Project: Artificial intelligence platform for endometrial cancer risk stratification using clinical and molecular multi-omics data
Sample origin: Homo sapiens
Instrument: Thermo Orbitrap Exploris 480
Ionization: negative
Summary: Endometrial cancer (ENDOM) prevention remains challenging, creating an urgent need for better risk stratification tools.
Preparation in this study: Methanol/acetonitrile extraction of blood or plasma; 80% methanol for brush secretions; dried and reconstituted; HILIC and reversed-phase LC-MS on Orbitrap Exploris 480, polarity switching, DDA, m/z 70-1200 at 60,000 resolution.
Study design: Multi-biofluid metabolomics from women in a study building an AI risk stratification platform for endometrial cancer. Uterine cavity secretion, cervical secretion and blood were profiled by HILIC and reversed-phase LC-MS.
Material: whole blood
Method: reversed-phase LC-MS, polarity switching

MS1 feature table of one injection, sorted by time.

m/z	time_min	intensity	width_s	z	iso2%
207.103	5.72	1.3e6	4	1	-
301.181	5.72	1.1e6	4	1	-
315.160	5.72	8.9e5	4	1	-
282.126	5.72	7.4e5	4	1	-
307.029	5.72	7.0e5	4	-	-
226.181	5.72	6.6e5	3	-	-
225.113	5.72	5.9e5	7	-	-
343.192	5.72	5.9e5	4	-	-
155.108	5.72	5.5e5	5	-	-
329.114	5.73	1.1e6	5	1	-
563.247	5.73	9.7e5	3	1	-
183.103	5.73	7.3e5	6	-	-
283.109	5.73	6.1e5	11	-	-
568.295	5.74	6.8e5	4	-	-
321.044	5.75	5.4e6	5	1	6
411.193	5.75	8.0e5	5	-	-
217.017	5.76	5.3e6	5	1	4
600.285	5.76	4.5e6	3	1	7
299.639	5.76	1.6e6	4	2	-
527.250	5.76	1.4e6	5	1	-
197.082	5.76	1.1e6	5	-	-
282.060	5.76	1.1e6	3	-	-
197.118	5.76	1.0e6	3	-	-
227.129	5.76	9.3e5	5	-	-
349.002	5.76	9.2e5	5	1	-
209.118	5.76	8.9e5	5	1	-
223.028	5.76	8.9e5	4	-	-
351.172	5.76	7.7e5	5	1	-
209.082	5.76	6.2e5	5	-	-
270.075	5.77	5.2e6	3	1	-
210.054	5.77	3.4e6	3	-	-
253.135	5.77	2.5e6	14	1	-
239.092	5.77	2.4e6	4	1	22
116.051	5.77	1.5e6	3	-	-
144.082	5.77	6.9e5	3	-	-
246.030	5.77	6.7e5	3	-	-
267.123	5.77	6.2e5	5	-	-
319.106	5.77	5.8e5	13	-	-
429.195	5.78	1.4e6	4	1	27
292.057	5.78	1.3e6	4	1	-
509.276	5.79	1.4e6	4	1	-
227.071	5.79	6.7e5	3	-	-
141.020	5.81	8.0e5	11	-	-
401.200	5.81	6.5e5	5	-	-
445.190	5.82	2.1e6	7	1	-
187.134	5.83	8.4e5	5	-	-
155.071	5.83	6.6e5	5	-	-
439.161	5.84	1.0e6	4	1	-
377.070	5.85	5.6e5	5	-	-
525.234	5.86	7.2e5	5	1	-
241.106	5.87	2.7e6	3	1	-
397.169	5.87	1.6e6	4	1	-
244.080	5.87	1.3e6	3	-	-
205.123	5.87	7.4e5	3	-	-
249.113	5.88	1.9e6	4	1	-
225.113	5.88	1.0e6	3	-	-
177.056	5.88	7.8e5	3	-	-
89.024	5.89	4.9e6	5	-	-
223.095	5.89	3.6e6	3	1	-
243.033	5.89	2.7e6	3	1	-
183.103	5.89	1.4e6	3	-	-
139.113	5.89	1.0e6	4	-	-
698.375	5.89	6.4e5	4	-	-
231.064	5.91	1.6e6	4	-	-
246.950	5.91	1.3e6	6	-	-
79.957	5.91	1.2e6	3	-	-
477.234	5.91	1.0e6	4	-	-
443.174	5.91	7.9e5	4	-	-
348.684	5.91	5.5e5	2	-	-
121.066	5.92	5.4e6	2	1	-
96.960	5.92	1.4e6	54	-	-
199.134	5.92	1.2e6	5	-	-
488.193	5.92	1.1e6	6	-	-
258.981	5.92	7.2e5	5	-	-
615.245	5.92	6.8e5	6	1	-
526.213	5.93	4.5e6	6	2	-
425.035	5.93	2.6e6	3	-	-
235.095	5.93	1.9e6	3	-	-
283.026	5.93	1.4e6	5	-	-
103.040	5.93	1.3e6	118	-	-
543.281	5.93	1.3e6	4	1	-
346.941	5.93	8.4e5	6	-	-
151.113	5.93	6.2e5	3	-	-
412.963	5.94	4.1e6	4	1	75
79.957	5.94	2.0e6	3	-	-
549.195	5.94	1.8e6	3	1	-
464.302	5.94	1.7e6	5	1	-
241.098	5.94	6.8e5	5	-	-
433.208	5.95	1.9e6	4	1	-
281.977	5.95	8.8e5	3	-	-
416.957	5.95	6.1e5	4	-	-
402.889	5.96	6.3e6	5	1	42
400.892	5.96	4.9e6	5	1	-
148.956	5.96	3.3e6	6	-	-
83.025	5.96	2.1e6	41	-	-
465.156	5.96	1.7e6	4	1	-
246.910	5.96	1.7e6	5	-	-
248.907	5.96	1.5e6	6	-	-
468.131	5.96	1.5e6	4	1	-
274.949	5.96	1.3e6	6	-	-
352.957	5.96	1.1e6	6	-	-
269.139	5.96	9.1e5	6	-	-
256.939	5.96	8.7e5	7	-	-
597.091	5.96	7.9e5	3	-	-
283.975	5.96	7.7e5	3	-	-
595.094	5.96	6.6e5	3	-	-
511.218	5.96	6.1e5	5	-	-
250.904	5.96	5.6e5	6	-	-
437.150	5.97	5.7e6	3	1	29
115.076	5.97	3.9e6	3	-	-
277.923	5.97	1.3e6	7	-	-
119.947	5.97	6.9e5	19	-	-
258.936	5.97	6.6e5	7	-	-
541.265	5.98	5.3e6	4	1	-
116.929	5.98	4.6e6	22	-	-
169.123	5.98	3.2e6	5	-	-
407.280	5.98	5.7e5	3	-	-
479.228	5.99	1.5e6	4	1	-
135.045	5.99	5.7e5	5	-	-
505.146	5.99	5.5e5	4	-	-
443.211	6.00	1.2e6	5	1	-
343.086	6.00	1.2e6	4	1	-
207.066	6.00	5.7e5	4	-	-
517.302	6.02	3.4e6	3	1	-
443.175	6.02	8.9e5	3	-	-
250.142	6.02	7.1e5	3	-	-
383.044	6.02	6.3e5	5	-	-
200.129	6.03	2.5e6	3	-	-
383.687	6.03	2.4e6	5	2	-
229.018	6.03	1.9e6	6	1	-
236.053	6.03	1.1e6	3	-	-
280.043	6.03	8.8e5	3	-	-
195.014	6.03	8.6e5	3	-	-
335.223	6.04	8.6e5	7	1	-
435.199	6.04	6.2e5	7	-	-
481.244	6.04	6.1e5	7	1	-
629.225	6.05	8.8e5	7	1	-
187.098	6.05	5.6e5	8	-	-
282.171	6.06	7.9e5	4	-	-
385.169	6.07	5.9e6	4	1	-
273.077	6.07	5.2e6	4	1	-
202.087	6.07	1.9e6	4	1	7
375.016	6.07	1.1e6	4	-	-
464.302	6.07	1.0e6	4	-	-
239.090	6.07	1.0e6	5	-	-
173.118	6.07	7.7e5	3	-	-
127.113	6.07	7.4e5	5	-	-
242.065	6.07	5.8e5	4	-	-
89.024	6.08	5.4e6	39	-	-
253.135	6.08	5.0e6	5	1	-
225.113	6.08	4.8e6	6	1	-
96.970	6.08	1.5e6	80	-	-
247.095	6.08	1.0e6	6	1	-
285.124	6.08	7.0e5	5	-	-
291.083	6.08	5.5e5	3	-	-
239.129	6.09	3.6e6	3	1	-
197.079	6.09	2.2e6	4	1	-
333.185	6.09	1.4e6	4	1	-
360.196	6.09	1.4e6	4	1	-
619.217	6.09	6.8e5	7	1	-
319.106	6.09	6.7e5	5	-	-
427.179	6.09	6.6e5	5	1	48
331.191	6.09	6.3e5	4	-	-
469.187	6.09	5.5e5	3	-	-
201.113	6.10	2.0e6	4	-	-
170.985	6.10	1.6e6	4	-	-
425.254	6.10	9.6e5	3	1	-
622.323	6.10	7.6e5	5	1	-
172.982	6.10	6.4e5	5	-	-
275.090	6.11	2.4e6	3	1	-
310.658	6.11	1.7e6	6	2	-
299.104	6.11	9.3e5	7	-	-
333.207	6.11	8.5e5	6	1	-
597.235	6.13	2.8e6	7	1	-
211.134	6.13	1.2e6	5	1	-
309.100	6.13	1.1e6	7	2	-
245.049	6.14	4.3e6	5	1	-
352.086	6.14	1.7e6	5	1	-
265.137	6.14	1.5e6	5	2	-
531.281	6.14	1.3e6	5	1	-
329.161	6.15	6.1e6	4	1	-
195.139	6.15	1.6e6	5	1	-
286.115	6.15	1.2e6	6	-	-
181.123	6.15	9.3e5	8	-	-
211.025	6.15	6.1e5	4	-	-
283.118	6.15	5.7e5	7	-	-
411.164	6.15	5.5e5	3	-	-
311.666	6.16	4.9e6	5	2	-
413.200	6.16	3.6e6	5	1	-
301.119	6.16	1.8e6	7	-	-
624.339	6.16	1.5e6	5	1	-
599.251	6.16	1.4e6	5	-	-
467.192	6.16	1.3e6	4	1	-
199.134	6.16	1.1e6	5	1	-
646.321	6.16	8.6e5	5	1	-
198.114	6.16	8.3e5	3	-	-
429.195	6.16	7.8e5	5	1	-
357.165	6.16	6.6e5	5	2	-
488.192	6.16	6.0e5	4	-	-
197.020	6.17	2.6e6	4	1	-
